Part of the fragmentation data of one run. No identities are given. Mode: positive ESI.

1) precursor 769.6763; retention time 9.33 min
(153.091) 2
(164.985) 9
(165.991) 3
(175.169) 2
(176.986) 3
(179.001) 35
(180.004) 3
(180.975) 3
(194.995) 18
(195.999) 3
(197.012) 10
(210.991) 6
(211.140) 2
(213.004) 6
(214.008) 3
(214.983) 4
(215.004) 2
(220.026) 2
(229.005) 9
(229.995) 2
(236.021) 4
(249.085) 2
(263.093) 3
(267.089) 3
(281.108) 2
(297.098) 2
(301.208) 2
(417.267) 4
(449.290) 3
(450.290) 2
(517.388) 2
(519.379) 2
(766.164) 3
(766.803) 3
(768.154) 3
(769.671) 100

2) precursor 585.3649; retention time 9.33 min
(116.075) 1
(165.105) 2
(179.137) 1
(208.215) 2
(223.098) 1
(265.012) 1
(277.162) 1
(283.288) 1
(295.166) 3
(312.173) 3
(313.181) 21
(313.241) 2
(313.279) 1
(314.185) 4
(345.150) 17
(346.157) 4
(347.125) 1
(354.202) 2
(359.176) 1
(361.193) 1
(386.192) 2
(415.245) 3
(417.285) 2
(471.289) 3
(471.415) 2
(472.310) 2
(497.462) 2
(527.367) 2
(528.364) 3
(530.489) 1
(542.380) 1
(566.705) 1
(582.379) 2
(583.371) 2
(583.435) 3
(585.363) 100

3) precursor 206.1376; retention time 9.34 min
(148.074) 15
(149.071) 19
(163.122) 7
(163.960) 14
(165.117) 21
(170.117) 16
(188.134) 13
(206.135) 100

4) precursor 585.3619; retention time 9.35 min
(97.100) 3
(168.092) 3
(179.180) 3
(255.002) 4
(263.202) 2
(282.278) 2
(300.309) 2
(312.173) 5
(312.199) 3
(313.179) 25
(313.785) 1
(314.187) 1
(315.182) 4
(340.356) 2
(342.256) 2
(345.110) 2
(345.154) 20
(346.153) 5
(347.154) 4
(353.191) 3
(358.325) 2
(360.120) 1
(384.224) 2
(385.225) 2
(386.174) 1
(402.059) 2
(457.405) 2
(471.301) 2
(514.446) 1
(566.110) 2
(566.422) 3
(579.246) 2
(582.464) 3
(583.457) 4
(585.363) 100

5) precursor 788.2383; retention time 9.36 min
(117.094) 16
(129.112) 14
(194.992) 13
(196.970) 13
(197.011) 12
(210.997) 8
(222.995) 10
(226.047) 11
(242.194) 10
(247.016) 9
(255.007) 14
(261.969) 12
(267.999) 12
(297.093) 12
(299.055) 8
(303.175) 11
(326.971) 12
(355.078) 11
(371.010) 11
(371.108) 12
(450.287) 9
(489.053) 9
(505.096) 8
(533.397) 20
(535.386) 11
(536.395) 14
(544.236) 8
(646.544) 10
(648.098) 9
(668.123) 13
(729.736) 11
(769.653) 14
(785.554) 37
(785.689) 9
(786.194) 25
(788.230) 100

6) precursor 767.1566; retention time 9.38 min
(164.983) 4
(179.002) 11
(180.982) 3
(194.995) 6
(196.980) 4
(210.997) 4
(213.009) 3
(229.003) 3
(230.003) 3
(282.054) 3
(300.064) 4
(764.194) 4
(765.157) 100
(767.148) 69

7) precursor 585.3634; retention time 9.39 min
(123.115) 23
(126.063) 31
(173.137) 24
(239.208) 21
(276.160) 24
(306.132) 19
(332.944) 24
(341.239) 14
(343.231) 20
(345.154) 20
(373.399) 17
(418.253) 33
(474.313) 100
(474.367) 31
(475.330) 24
(475.991) 10
(515.447) 21
(525.461) 14
(530.374) 37
(540.531) 23
(552.538) 10
(568.527) 18
(570.531) 15
(582.453) 27
(582.536) 14
(582.633) 16
(583.396) 8
(585.360) 54

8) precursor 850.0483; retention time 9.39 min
(175.990) 11
(176.015) 12
(207.038) 17
(217.968) 11
(232.924) 10
(238.996) 8
(247.007) 12
(281.046) 9
(286.012) 13
(298.909) 11
(320.232) 12
(329.002) 9
(355.058) 8
(359.029) 18
(383.339) 14
(411.942) 15
(467.471) 16
(500.998) 8
(523.273) 7
(523.369) 7
(525.836) 13
(543.946) 7
(566.073) 8
(606.337) 8
(656.953) 8
(662.594) 7
(675.907) 15
(675.974) 8
(789.681) 9
(807.870) 13
(807.908) 12
(808.001) 100
(809.010) 34
(810.005) 12
(846.930) 9
(848.187) 8

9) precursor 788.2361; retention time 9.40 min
(99.118) 3
(179.002) 3
(194.991) 2
(197.009) 3
(210.994) 4
(213.013) 4
(220.022) 2
(223.076) 3
(226.046) 2
(241.155) 2
(249.079) 3
(263.102) 3
(281.108) 2
(284.040) 2
(285.300) 3
(341.041) 2
(355.065) 5
(371.111) 4
(372.102) 2
(417.413) 2
(431.085) 2
(445.114) 5
(450.298) 4
(451.290) 3
(461.400) 2
(491.091) 2
(503.115) 4
(533.369) 3
(533.422) 2
(741.199) 3
(785.125) 3
(785.220) 3
(785.362) 2
(786.055) 3
(786.202) 5
(788.230) 100

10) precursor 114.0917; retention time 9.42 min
(113.071) 11
(113.106) 4
(114.092) 100

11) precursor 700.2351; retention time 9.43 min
(167.058) 12
(193.021) 10
(223.061) 28
(224.067) 20
(225.042) 16
(241.097) 10
(247.018) 16
(250.964) 24
(258.021) 10
(265.030) 10
(266.023) 10
(267.001) 33
(281.049) 59
(285.012) 33
(298.081) 11
(299.066) 34
(300.087) 15
(301.055) 16
(325.984) 11
(341.013) 24
(354.994) 10
(355.072) 73
(356.069) 26
(357.060) 16
(371.101) 100
(372.105) 39
(373.093) 18
(373.324) 11
(374.095) 11
(445.116) 51
(446.122) 32
(519.142) 26
(521.139) 10
(583.414) 10
(645.370) 17
(665.539) 13

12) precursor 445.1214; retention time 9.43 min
(82.989) 15
(85.100) 21
(105.066) 12
(125.128) 12
(127.150) 14
(147.072) 13
(156.091) 10
(167.174) 9
(190.171) 16
(207.028) 4
(223.069) 11
(225.043) 36
(249.057) 8
(266.077) 7
(324.982) 18
(331.242) 8
(341.015) 22
(342.016) 32
(342.998) 18
(344.001) 7
(355.145) 9
(356.079) 10
(359.030) 57
(360.024) 26
(361.023) 20
(371.360) 9
(386.381) 6
(414.063) 11
(427.440) 8
(429.090) 100
(430.087) 28
(431.084) 8
(443.178) 8
(443.291) 12
(443.332) 25
(445.122) 15

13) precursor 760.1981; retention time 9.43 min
(205.105) 11
(207.028) 15
(223.066) 12
(225.040) 17
(234.183) 11
(238.971) 15
(241.004) 25
(243.008) 14
(254.998) 25
(267.000) 20
(281.052) 35
(282.056) 14
(283.045) 20
(285.009) 30
(297.087) 15
(299.064) 64
(341.109) 25
(355.069) 100
(356.078) 31
(358.061) 13
(371.103) 96
(372.116) 13
(373.096) 33
(425.210) 15
(429.090) 28
(430.101) 12
(433.299) 18
(447.101) 17
(509.292) 11
(510.295) 33
(678.510) 18
(744.520) 12
(757.556) 18
(757.694) 13
(758.548) 31
(760.199) 59

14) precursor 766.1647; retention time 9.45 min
(133.092) 20
(164.985) 23
(176.986) 17
(179.002) 43
(180.992) 28
(195.002) 49
(197.019) 12
(198.992) 16
(208.031) 14
(213.006) 33
(215.010) 18
(215.138) 21
(225.020) 18
(234.054) 16
(241.002) 18
(257.011) 18
(258.986) 20
(263.085) 24
(281.054) 20
(283.081) 17
(302.057) 22
(303.060) 13
(372.103) 20
(373.104) 13
(423.183) 17
(435.277) 13
(496.264) 17
(509.292) 24
(556.246) 14
(624.632) 22
(638.421) 16
(678.493) 21
(680.477) 14
(725.005) 13
(763.629) 13
(766.158) 100

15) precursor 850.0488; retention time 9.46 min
(156.137) 12
(250.916) 12
(250.961) 13
(285.005) 20
(341.017) 19
(341.898) 10
(352.287) 8
(355.066) 17
(357.062) 8
(431.950) 7
(440.001) 14
(445.268) 17
(451.944) 11
(451.985) 13
(475.999) 8
(479.224) 7
(518.948) 13
(523.943) 14
(564.941) 11
(595.949) 16
(635.966) 11
(668.984) 11
(670.964) 8
(675.965) 24
(713.657) 14
(757.017) 10
(759.026) 8
(759.597) 11
(808.006) 100
(808.108) 9
(808.160) 7
(809.002) 56
(816.258) 11
(831.578) 10
(846.759) 8
(850.056) 60

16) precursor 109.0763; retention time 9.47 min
(109.077) 100

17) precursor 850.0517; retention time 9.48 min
(236.957) 15
(241.998) 7
(245.928) 8
(282.043) 8
(295.940) 9
(297.087) 13
(297.939) 7
(298.968) 8
(301.061) 7
(339.932) 15
(355.078) 15
(356.066) 7
(374.086) 5
(391.931) 11
(400.003) 8
(400.948) 10
(411.945) 15
(461.001) 6
(461.362) 9
(489.043) 5
(524.385) 5
(543.954) 5
(562.988) 7
(563.966) 21
(592.010) 9
(594.410) 9
(655.967) 11
(670.955) 4
(675.967) 6
(808.005) 100
(808.098) 9
(808.998) 18
(846.205) 7
(846.943) 5
(847.949) 6
(850.042) 22

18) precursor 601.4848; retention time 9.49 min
(164.980) 14
(179.008) 6
(180.000) 12
(181.974) 9
(194.998) 25
(196.978) 8
(197.007) 16
(206.203) 4
(213.003) 6
(228.998) 10
(229.206) 2
(230.012) 5
(236.024) 5
(239.007) 5
(240.162) 6
(243.083) 10
(249.079) 9
(252.014) 8
(265.074) 4
(267.086) 7
(298.104) 7
(407.295) 8
(415.037) 9
(421.395) 5
(508.454) 6
(510.462) 6
(583.321) 4
(599.451) 8
(599.510) 4
(601.489) 100

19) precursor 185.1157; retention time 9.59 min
(118.050) 13
(126.963) 14
(127.973) 9
(163.995) 15
(164.140) 7
(172.986) 17
(185.112) 100

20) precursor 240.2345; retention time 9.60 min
(101.066) 68
(139.085) 51
(170.982) 93
(180.113) 67
(181.195) 100
(186.802) 29

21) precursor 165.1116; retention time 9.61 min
(97.077) 85
(124.110) 100
(147.090) 94

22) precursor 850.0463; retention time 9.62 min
(121.104) 10
(142.087) 14
(194.997) 11
(224.135) 11
(226.915) 10
(320.380) 5
(339.938) 6
(341.017) 10
(350.806) 5
(551.506) 7
(563.960) 8
(601.445) 11
(655.982) 5
(671.071) 8
(672.398) 6
(675.948) 9
(675.981) 14
(786.651) 6
(795.531) 6
(808.009) 100
(809.004) 4
(809.686) 6
(830.727) 8
(846.670) 4
(847.709) 6
(850.055) 32

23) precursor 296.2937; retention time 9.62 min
(125.131) 26
(256.257) 25
(296.290) 100

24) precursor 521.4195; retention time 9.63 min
(223.067) 2
(245.196) 1
(281.257) 1
(353.231) 3
(415.035) 2
(433.205) 1
(466.390) 2
(487.369) 1
(487.451) 2
(504.474) 2
(505.496) 2
(519.404) 1
(519.479) 1
(521.418) 100

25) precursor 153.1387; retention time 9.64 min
(110.069) 11
(153.141) 100

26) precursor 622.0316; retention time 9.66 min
(149.042) 4
(158.068) 5
(179.112) 5
(181.103) 4
(193.197) 4
(243.946) 6
(248.915) 6
(268.979) 4
(269.998) 5
(290.943) 8
(291.930) 4
(309.948) 5
(310.931) 7
(316.930) 2
(331.952) 6
(355.016) 5
(375.972) 4
(393.970) 2
(399.134) 5
(413.978) 2
(415.975) 8
(492.521) 4
(511.286) 4
(518.021) 3
(540.021) 7
(558.029) 6
(567.322) 4
(619.136) 3
(619.419) 5
(620.420) 5
(622.027) 100

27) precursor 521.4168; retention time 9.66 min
(270.313) 11
(299.057) 27
(406.304) 13
(417.033) 16
(521.419) 100

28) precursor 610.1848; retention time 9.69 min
(147.055) 11
(149.051) 7
(149.080) 7
(221.079) 5
(225.038) 10
(239.094) 17
(248.999) 7
(265.025) 5
(267.010) 7
(267.984) 7
(268.012) 9
(269.005) 11
(281.046) 8
(282.062) 5
(285.026) 15
(299.067) 10
(301.060) 6
(304.993) 8
(310.310) 8
(344.971) 5
(354.342) 5
(355.074) 100
(356.062) 38
(357.070) 7
(400.986) 8
(401.989) 8
(402.987) 8
(416.052) 7
(419.003) 15
(421.004) 6
(539.271) 7
(556.541) 5
(589.949) 10
(607.475) 9
(607.569) 16
(610.187) 73

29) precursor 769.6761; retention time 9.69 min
(144.079) 16
(164.983) 9
(165.019) 10
(165.986) 10
(166.968) 12
(178.999) 83
(179.991) 10
(180.963) 8
(180.998) 28
(193.017) 11
(195.006) 22
(196.973) 19
(196.993) 9
(197.011) 19
(198.989) 29
(200.978) 10
(213.004) 21
(214.990) 9
(228.996) 31
(231.980) 8
(247.017) 11
(268.976) 10
(281.126) 9
(282.116) 10
(283.089) 26
(304.119) 9
(435.296) 11
(450.290) 12
(463.383) 9
(513.340) 8
(535.333) 10
(766.603) 9
(766.830) 9
(767.451) 10
(767.826) 16
(769.669) 100

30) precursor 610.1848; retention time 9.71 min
(149.043) 8
(167.054) 13
(196.068) 9
(221.087) 13
(222.103) 7
(223.063) 8
(239.093) 23
(240.101) 7
(248.051) 11
(252.970) 8
(266.990) 18
(267.995) 12
(281.050) 34
(284.265) 8
(285.010) 31
(299.060) 60
(300.055) 8
(301.046) 11
(326.034) 7
(327.969) 7
(355.069) 58
(356.071) 34
(357.073) 25
(360.049) 11
(373.086) 13
(396.110) 8
(415.030) 19
(417.027) 11
(418.994) 12
(421.991) 9
(489.052) 8
(492.048) 8
(579.142) 11
(592.556) 8
(607.312) 8
(610.181) 100

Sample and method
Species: Homo sapiens
Instrument: maXis
Dentition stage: Primary
Method: C18 reverse phase, ESI positive, maXis
Material: saliva
Clinical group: severe dental caries
Extract: methanol-water (4:1)
Data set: Children Saliva
